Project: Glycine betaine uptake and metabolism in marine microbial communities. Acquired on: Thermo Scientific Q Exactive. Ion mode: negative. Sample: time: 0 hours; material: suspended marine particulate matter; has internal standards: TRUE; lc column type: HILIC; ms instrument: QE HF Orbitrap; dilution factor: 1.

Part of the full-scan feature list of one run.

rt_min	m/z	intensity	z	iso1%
20.67	61.0081	2.0e5	-	-
20.67	96.9685	1.4e5	-	-
20.67	223.9246	1.1e5	-	-
20.67	256.9464	8.2e4	-	-
20.69	101.0232	1.4e5	-	-
20.69	80.0104	1.0e5	-	-
20.70	135.9440	9.9e4	-	-
20.72	60.9666	8.4e5	-	-
20.72	105.9346	1.1e5	-	-
20.74	112.9980	1.4e5	-	-
20.74	285.9064	1.2e5	-	-
20.75	61.0165	1.0e6	-	-
20.75	122.9664	7.3e4	-	-
20.77	130.0399	6.1e5	-	-
20.77	187.0617	3.5e5	-	-
20.77	174.0665	2.3e5	-	-
20.77	193.0724	1.7e5	-	-
20.77	225.0888	1.5e5	-	-
20.77	171.1381	1.1e5	-	-
20.77	156.0557	1.0e5	-	-
20.78	116.0242	2.7e5	-	-
20.78	227.8286	2.0e5	-	-
20.78	89.0132	1.7e5	-	-
20.78	183.0667	1.5e5	-	-
20.78	160.0620	1.4e5	-	-
20.78	146.0541	8.6e4	-	-
20.80	66.0085	8.1e5	-	-
20.80	102.0548	1.0e5	-	-
20.81	60.9775	2.1e5	-	-
20.81	101.0343	1.3e5	-	-
20.81	89.0231	1.1e5	-	-
20.81	191.0931	1.1e5	-	-
20.81	135.9440	8.6e4	-	-
20.83	122.0347	9.7e5	-	-
20.83	120.0555	7.8e5	-	-
20.83	60.8694	7.1e5	-	-
20.83	93.0081	4.7e5	-	-
20.83	67.0289	2.9e5	-	-
20.83	76.0027	2.5e5	-	-
20.83	120.0191	2.3e5	-	-
